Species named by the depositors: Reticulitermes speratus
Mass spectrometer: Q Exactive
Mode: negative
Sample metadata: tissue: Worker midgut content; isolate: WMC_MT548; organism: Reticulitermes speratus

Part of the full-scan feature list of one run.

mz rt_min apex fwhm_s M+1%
858.546 33.20 2.8e4 16 -
961.471 33.20 2.6e4 9 -
701.523 33.20 1.6e4 12 -
236.929 33.20 1.4e4 11 -
660.708 33.24 2.9e4 29 -
371.003 33.24 1.9e4 71 -
440.790 33.24 1.6e4 16 -
259.933 33.24 1.6e4 71 -
661.527 33.28 2.9e4 8 -
397.368 33.28 1.9e4 8 -
888.564 33.31 4.2e4 22 -
920.561 33.31 3.9e4 9 -
870.481 33.31 3.3e4 11 -
717.515 33.31 3.2e4 11 -
783.498 33.31 2.5e4 10 -
275.879 33.35 2.8e4 25 -
753.513 33.35 1.7e4 25 -
1026.518 33.38 4.2e4 13 54
1033.549 33.38 3.6e4 13 -
773.532 33.38 3.5e4 11 -
346.994 33.42 4.1e4 15 -
942.552 33.42 4.0e4 14 -
1048.508 33.42 3.3e4 16 -
990.549 33.42 3.2e4 16 -
343.124 33.42 1.5e4 27 -
973.506 33.46 4.4e4 18 -
698.909 33.46 2.1e4 52 -
300.004 33.46 2.0e4 20 -
253.918 33.46 1.7e4 36 -
278.987 33.46 1.7e4 86 -
224.964 33.46 1.6e4 50 -
765.549 33.46 1.5e4 24 -
676.491 33.49 4.3e4 16 -
1042.493 33.49 4.0e4 20 -
309.856 33.49 3.9e4 18 -
469.779 33.49 3.7e4 40 -
350.857 33.49 3.6e4 20 -
557.832 33.49 3.0e4 16 -
261.851 33.49 2.6e4 25 -
296.997 33.49 2.3e4 71 -
297.152 33.49 2.1e4 77 -
227.894 33.49 2.1e4 15 -
821.550 33.53 3.0e4 34 -
325.862 33.61 1.5e4 23 -
381.999 33.61 1.4e4 14 -
673.527 33.65 4.4e4 12 -
866.455 33.65 4.3e4 18 -
812.482 33.65 4.2e4 12 -
844.464 33.65 2.5e4 12 62
344.876 33.65 1.9e4 21 -
789.537 33.65 1.8e4 16 -
272.967 33.65 1.6e4 18 -
288.927 33.65 1.3e4 16 -
770.494 33.68 3.8e4 16 -
361.970 33.68 1.5e4 21 -
925.527 33.73 3.8e4 16 51
786.468 33.73 2.8e4 14 -
459.838 33.73 2.3e4 21 -
689.549 33.73 2.2e4 16 -
909.555 33.73 2.2e4 18 -
358.920 33.73 2.0e4 23 -
825.549 33.73 2.0e4 14 -
264.883 33.73 1.8e4 16 -
336.930 33.73 1.5e4 21 -
426.908 33.73 1.4e4 21 -
280.940 33.73 1.4e4 12 -
268.007 33.73 1.4e4 23 -
375.843 33.73 1.3e4 12 -
500.843 33.73 1.3e4 21 -
763.551 33.77 3.9e4 16 -
283.910 33.77 2.0e4 23 -
472.835 33.77 1.7e4 21 -
425.840 33.77 1.6e4 9 -
517.831 33.77 1.5e4 18 -
335.861 33.77 1.4e4 21 -
440.887 33.80 2.1e4 21 -
442.882 33.80 1.9e4 21 -
478.852 33.84 3.0e4 21 -
270.900 33.84 1.8e4 18 -
524.847 33.84 1.6e4 18 -
273.892 33.84 1.4e4 23 -
792.537 33.88 3.9e4 9 -
412.864 33.88 1.8e4 23 -
335.890 33.92 4.0e4 84 -
289.885 33.92 3.3e4 73 -
469.137 33.92 2.5e4 64 -
368.004 33.92 2.1e4 27 -
976.431 33.96 4.4e4 16 -
428.687 33.96 2.8e4 14 -
945.498 33.96 2.6e4 14 -
344.978 33.96 1.7e4 31 -
999.437 34.00 4.4e4 13 83
860.477 34.00 4.3e4 14 -
480.989 34.00 2.6e4 48 -
258.959 34.07 2.1e4 43 -
275.906 34.07 1.7e4 21 -
257.919 34.11 3.3e4 50 -
755.531 34.11 2.8e4 15 -
388.874 34.14 2.1e4 32 -
451.867 34.14 1.4e4 27 -
